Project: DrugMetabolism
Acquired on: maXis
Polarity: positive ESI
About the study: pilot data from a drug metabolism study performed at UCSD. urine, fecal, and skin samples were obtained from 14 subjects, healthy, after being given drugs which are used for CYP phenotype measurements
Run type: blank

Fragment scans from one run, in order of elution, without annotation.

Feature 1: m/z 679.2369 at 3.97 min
mass/charge	intensity
149.009	34
172.104	43
229.146	55
286.951	39
337.108	362
338.109	105
365.136	999
366.145	142
396.796	59
436.730	37
542.090	39
553.027	33
561.045	50
572.973	30
591.037	30
601.045	39
631.996	30
642.090	30
653.296	34
672.997	30

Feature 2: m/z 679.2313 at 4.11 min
mass/charge	intensity
117.957	50
190.114	35
243.101	33
248.997	32
252.000	33
263.076	42
308.954	45
337.107	480
338.107	89
363.975	55
365.136	999
366.137	244
367.142	65
425.134	38
475.323	60
581.047	48
591.013	35
618.568	45
622.047	38
622.500	40
636.050	43
639.161	40

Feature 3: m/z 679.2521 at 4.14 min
mass/charge	intensity
170.024	38
337.102	466
338.107	86
365.137	999
366.138	172
398.835	44
407.018	36
438.951	31
481.004	33
488.489	36
498.816	36
518.472	38
529.342	44
531.972	39
571.111	39
574.954	34
590.536	58
598.436	34
625.233	42
677.066	41
677.386	34

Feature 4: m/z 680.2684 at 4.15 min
mass/charge	intensity
133.084	31
145.061	40
298.943	36
337.103	520
338.109	143
339.109	40
352.233	35
365.137	999
365.197	40
366.139	128
367.125	44
391.082	36
401.239	45
425.045	35
483.163	33
521.072	35
588.971	36
593.729	44
595.157	40
595.362	36
613.091	42
619.509	36

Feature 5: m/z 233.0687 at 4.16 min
mass/charge	intensity
105.028	999
182.895	205
192.938	277
209.065	265
210.038	229
219.999	566

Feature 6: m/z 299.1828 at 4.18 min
mass/charge	intensity
105.065	27
132.945	47
200.922	27
215.061	27
245.033	29
245.240	46
253.176	24
257.036	34
277.081	49
282.152	23
284.292	30
285.060	23
297.127	63
299.183	999

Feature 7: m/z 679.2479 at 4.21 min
mass/charge	intensity
337.106	421
338.107	115
365.136	999
366.141	163
367.149	34
374.001	38
408.033	37
481.126	43
529.973	50
548.685	34
582.012	43
585.143	43
640.463	39
641.149	33

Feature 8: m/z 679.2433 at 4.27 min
mass/charge	intensity
233.064	39
330.900	32
337.106	467
337.147	31
338.112	70
339.116	78
365.137	999
366.134	154
367.143	73
386.007	42
391.067	35
402.058	40
483.085	47
556.996	35
557.703	39

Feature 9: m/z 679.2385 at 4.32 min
mass/charge	intensity
163.073	37
199.119	32
337.101	352
338.121	76
365.137	999
366.143	236
366.970	33
403.018	32
405.023	30
425.214	37
522.606	30
588.870	35
621.597	37

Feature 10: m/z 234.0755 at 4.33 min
mass/charge	intensity
125.137	395
160.985	488
168.944	535
182.013	395
193.956	488
209.925	999
227.966	558

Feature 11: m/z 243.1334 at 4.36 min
mass/charge	intensity
166.964	666
186.090	733
208.051	999

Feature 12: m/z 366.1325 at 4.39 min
mass/charge	intensity
155.104	666
170.001	545
179.070	696
218.036	787
247.088	726
281.166	636
291.009	545
318.856	484
319.065	575
319.907	605
328.885	999
364.282	484

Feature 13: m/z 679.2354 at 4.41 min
mass/charge	intensity
198.111	64
229.194	64
263.942	76
335.131	64
337.106	757
338.118	102
356.950	76
364.988	61
365.137	999
366.137	320
367.131	70
378.136	76
383.148	55
448.878	55
596.461	61
602.963	70
614.008	55
621.548	55
623.080	61
639.559	67
659.033	76
677.340	70

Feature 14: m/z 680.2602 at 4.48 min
mass/charge	intensity
89.052	39
269.036	44
319.046	32
337.070	47
337.108	503
338.103	83
365.137	999
366.137	208
367.143	65
378.127	37
407.020	32
454.966	47
537.926	45
540.227	49
541.719	44
584.477	31
608.097	34
629.629	32
641.542	55
665.304	45
672.386	31

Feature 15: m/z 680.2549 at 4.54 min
mass/charge	intensity
215.067	36
337.105	348
338.109	138
365.137	999
366.140	170
523.300	35
535.042	31

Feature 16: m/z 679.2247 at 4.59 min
mass/charge	intensity
132.984	30
225.864	33
285.921	30
306.888	30
331.202	39
337.108	436
338.110	125
339.096	36
342.982	30
365.140	999
365.179	96
365.230	45
366.142	203
367.133	53
395.381	40
398.772	36
424.290	43
530.630	53
533.268	33
554.699	36
596.979	35

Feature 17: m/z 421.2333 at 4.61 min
mass/charge	intensity
80.942	65
98.982	78
105.030	72
149.012	68
184.075	72
217.082	89
237.217	82
249.154	68
265.255	140
266.256	99
288.882	75
298.996	68
321.149	68
325.261	68
326.262	75
341.267	112
377.877	68
395.055	75
399.806	82
403.283	136
405.413	92
421.234	999

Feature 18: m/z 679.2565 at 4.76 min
mass/charge	intensity
140.993	39
182.122	35
271.019	32
283.024	36
337.104	439
338.112	74
365.137	999
366.142	149
366.196	35
374.761	38
405.032	35
559.771	32
590.898	38
630.093	38
650.382	41

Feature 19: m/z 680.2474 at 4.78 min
mass/charge	intensity
246.029	39
292.157	32
337.107	383
337.148	66
338.109	134
339.115	33
364.890	38
365.140	999
366.140	352
367.048	30
367.257	33
383.001	46
384.189	32
433.056	35
503.391	38
579.057	38
596.147	51

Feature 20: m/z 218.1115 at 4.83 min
mass/charge	intensity
105.027	999
131.961	527
145.981	345
162.011	527
177.119	436
197.008	309
215.021	963

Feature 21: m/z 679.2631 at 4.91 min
mass/charge	intensity
337.106	215
338.102	71
365.138	999
366.140	151

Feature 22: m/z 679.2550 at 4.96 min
mass/charge	intensity
115.957	34
208.116	55
278.931	39
337.062	55
337.105	336
338.024	36
338.104	53
365.136	999
366.136	132
367.142	51
461.679	44
646.464	34

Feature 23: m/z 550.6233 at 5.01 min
mass/charge	intensity
142.935	177
214.980	40
237.150	61
249.146	68
251.125	46
299.354	119
335.101	66
338.098	94
365.018	53
406.928	46
461.120	53
485.814	56
512.267	46
548.436	56
548.614	73
550.628	999

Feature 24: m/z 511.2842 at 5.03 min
mass/charge	intensity
142.935	999
158.977	97
167.835	77
188.957	84
195.057	70
206.901	70
227.053	84
231.042	60
333.718	53
365.110	80
384.253	53
391.114	63
408.302	74
434.070	53
442.975	63
464.977	57
465.807	77
475.256	57
489.252	57
494.769	110

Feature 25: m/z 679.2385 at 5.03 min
mass/charge	intensity
130.040	32
133.083	37
146.095	38
337.105	527
338.107	183
354.884	34
365.136	999
366.137	236
366.177	40
410.045	30
591.732	41
675.430	33
675.953	34
675.994	62
677.494	33

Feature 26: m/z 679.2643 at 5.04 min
mass/charge	intensity
142.934	41
337.106	451
338.088	33
338.111	44
339.114	40
365.135	999
366.139	245

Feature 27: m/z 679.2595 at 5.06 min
mass/charge	intensity
142.914	39
168.094	48
179.104	36
255.001	30
274.847	32
290.889	40
291.230	37
317.660	39
337.102	712
338.109	193
365.138	999
366.133	196
367.173	36
463.208	33
630.260	36
677.404	55

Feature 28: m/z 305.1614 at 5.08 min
mass/charge	intensity
199.172	65
260.105	94
269.993	52
287.020	65
299.887	65
302.328	55
305.157	999

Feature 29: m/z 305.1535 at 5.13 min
mass/charge	intensity
231.861	54
241.218	78
259.103	75
305.156	999

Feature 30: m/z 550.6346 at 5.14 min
mass/charge	intensity
142.935	52
156.976	57
163.068	45
224.061	52
299.223	45
337.113	132
417.966	64
430.078	38
465.281	40
485.971	59
493.344	38
522.200	45
526.888	66
532.349	42
536.882	52
548.060	38
550.627	999

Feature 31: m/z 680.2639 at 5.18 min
mass/charge	intensity
337.027	33
337.107	594
338.109	136
365.136	999
366.139	164
367.146	49
670.402	35
678.440	36

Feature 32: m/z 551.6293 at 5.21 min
mass/charge	intensity
189.953	792
237.115	758
260.131	551
262.111	758
338.281	585
373.218	999
388.269	620
450.310	585
450.359	758
455.386	964
457.356	689
473.293	792
479.754	792
525.104	585
528.995	758
548.554	654
549.228	551
549.443	758
549.537	551
549.623	792

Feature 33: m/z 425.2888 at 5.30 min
mass/charge	intensity
173.137	57
180.985	67
199.004	64
221.116	49
264.273	103
265.253	46
269.079	41
288.917	77
311.131	85
320.664	62
339.218	57
365.119	75
366.139	44
374.827	59
400.066	41
408.823	54
423.271	75
425.290	999

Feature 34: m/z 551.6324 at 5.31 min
mass/charge	intensity
203.066	71
233.080	56
235.132	62
273.063	88
274.170	71
293.144	68
298.349	47
315.290	68
335.229	71
337.113	65
347.057	47
391.069	73
416.227	56
446.835	47
455.232	73
481.721	56
530.993	53
549.226	123
549.435	85
551.631	999

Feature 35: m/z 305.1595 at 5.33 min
mass/charge	intensity
89.057	55
105.034	96
134.997	113
256.870	55
260.043	93
294.915	62
303.138	65
303.269	124
305.158	999

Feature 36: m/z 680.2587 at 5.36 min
mass/charge	intensity
337.103	454
338.104	88
365.138	999
366.140	138
367.134	34

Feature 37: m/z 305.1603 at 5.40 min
mass/charge	intensity
83.080	56
147.077	78
170.083	58
248.884	58
269.026	54
285.025	42
303.157	103
305.157	999

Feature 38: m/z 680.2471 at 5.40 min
mass/charge	intensity
337.107	328
338.111	123
365.136	999
366.139	257

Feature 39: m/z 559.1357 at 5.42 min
mass/charge	intensity
182.951	36
188.038	32
222.880	58
224.066	52
246.934	32
284.997	39
297.198	39
307.042	36
318.127	48
323.848	36
337.090	37
338.054	32
357.075	94
358.078	66
360.081	34
371.109	34
373.094	47
459.835	48
518.234	55
519.108	39
556.859	44
559.129	999

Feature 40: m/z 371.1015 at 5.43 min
mass/charge	intensity
91.051	186
93.020	60
167.054	94
214.148	58
265.015	70
266.998	112
268.976	98
281.049	124
285.010	645
286.009	104
287.009	160
288.010	98
299.055	188
301.054	110
303.015	78
354.192	74
355.070	999
356.070	700
357.066	286
369.297	164
369.421	74
371.104	326

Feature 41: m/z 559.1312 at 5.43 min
mass/charge	intensity
207.032	11
224.063	45
225.060	30
226.064	11
267.069	12
268.992	13
287.006	11
299.088	17
301.062	15
355.085	19
357.070	39
371.100	16
372.099	24
373.083	15
374.161	11
416.187	13
425.207	12
491.000	13
506.111	13
515.953	12
521.185	16
559.131	999

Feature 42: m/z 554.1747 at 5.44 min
mass/charge	intensity
148.049	101
223.063	778
224.062	86
225.039	315
268.979	83
281.051	151
285.007	335
288.006	83
297.080	423
299.063	327
300.058	93
301.057	96
355.071	999
356.079	378
357.075	171
371.104	647
372.104	458
373.093	164
446.125	86
550.632	581
551.632	840
552.642	320

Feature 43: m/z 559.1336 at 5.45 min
mass/charge	intensity
175.106	35
187.007	32
223.052	51
224.062	31
247.891	44
271.006	31
297.030	44
299.074	31
300.064	44
301.212	37
338.109	31
357.054	56
357.132	37
373.065	47
373.103	61
391.098	32
415.179	47
431.041	31
475.893	38
539.107	32
557.275	31
559.131	999

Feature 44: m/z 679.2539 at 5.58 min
mass/charge	intensity
337.105	345
339.107	31
365.136	999
366.140	145
367.156	36

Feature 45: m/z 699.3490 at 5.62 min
mass/charge	intensity
149.046	34
191.170	35
247.013	48
255.248	65
299.055	34
337.106	999
338.103	397
339.118	38
370.307	53
371.102	41
379.170	41
382.145	38
383.186	41
385.187	38
385.232	136
429.100	34
476.105	32
482.894	49
553.034	37
635.764	38
683.752	37
697.600	56

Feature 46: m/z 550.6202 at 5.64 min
mass/charge	intensity
142.935	15
199.104	21
270.963	13
280.850	15
285.232	13
298.347	48
299.350	16
337.110	46
351.177	15
358.266	15
385.247	24
390.888	20
396.822	22
414.038	15
439.230	14
491.309	15
512.321	22
516.006	27
528.491	16
529.907	21
548.050	15
550.628	999

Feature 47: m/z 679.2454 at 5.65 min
mass/charge	intensity
337.104	646
338.106	104
365.137	999
366.142	272
367.139	53

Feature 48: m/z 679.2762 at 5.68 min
mass/charge	intensity
337.105	677
338.108	141
365.136	999
366.138	300
367.141	58

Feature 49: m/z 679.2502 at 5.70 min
mass/charge	intensity
337.103	618
338.106	120
365.135	999
366.143	339

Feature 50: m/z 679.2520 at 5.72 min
mass/charge	intensity
337.103	649
338.109	193
365.137	999
366.139	314
367.146	59

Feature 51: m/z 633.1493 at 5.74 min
mass/charge	intensity
130.081	44
189.159	47
215.153	49
223.065	89
281.096	44
285.018	71
300.078	49
319.150	89
323.145	56
337.110	100
357.068	200
358.072	83
361.030	68
371.106	97
373.099	229
434.990	44
445.102	49
449.107	49
456.385	58
499.256	47
631.516	50
633.148	999

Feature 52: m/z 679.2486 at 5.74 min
mass/charge	intensity
337.104	551
338.112	103
365.137	999
366.140	260

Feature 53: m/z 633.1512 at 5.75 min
mass/charge	intensity
223.060	53
225.043	21
225.066	34
226.044	13
285.012	14
297.077	16
299.061	29
337.109	11
338.117	15
355.072	23
357.071	27
358.067	12
359.036	13
359.070	17
365.155	15
371.094	32
372.101	28
373.100	117
374.100	12
431.091	16
449.101	11
633.151	999

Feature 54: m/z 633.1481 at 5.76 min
mass/charge	intensity
124.085	44
223.074	75
224.060	64
319.258	37
321.004	37
337.105	40
356.087	41
357.055	72
359.027	47
372.107	115
373.101	45
374.112	54
375.086	38
395.297	41
446.995	42
447.121	54
448.037	57
468.184	35
496.849	35
577.375	41
618.616	47
633.150	999

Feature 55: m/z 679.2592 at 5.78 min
mass/charge	intensity
337.105	470
338.110	111
365.136	999
366.139	184

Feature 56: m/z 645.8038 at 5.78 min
mass/charge	intensity
117.094	71
137.104	58
156.014	41
157.119	51
166.121	69
167.117	69
170.984	49
174.069	49
233.187	41
237.070	41
329.159	45
337.107	999
391.282	49
391.316	88
392.301	45
407.038	49
421.263	43
426.325	52
437.356	62
447.283	51
535.323	49
643.596	161

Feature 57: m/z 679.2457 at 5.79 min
mass/charge	intensity
337.105	364
338.102	84
365.135	999
366.142	229

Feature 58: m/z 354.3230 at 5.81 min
mass/charge	intensity
75.026	94
97.051	76
117.070	132
121.063	94
131.083	126
135.081	76
154.100	76
167.111	100
176.997	114
189.165	67
235.245	64
253.284	64
279.152	70
313.286	331
313.326	64
314.294	88
330.959	67
331.301	999
331.850	67
332.308	208
349.322	319
354.319	803

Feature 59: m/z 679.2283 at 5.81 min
mass/charge	intensity
337.107	405
338.107	106
339.108	38
365.138	999
366.141	193
367.149	34

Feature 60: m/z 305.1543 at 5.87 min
mass/charge	intensity
209.877	40
211.885	31
240.870	26
284.041	28
303.150	50
303.205	33
305.158	999
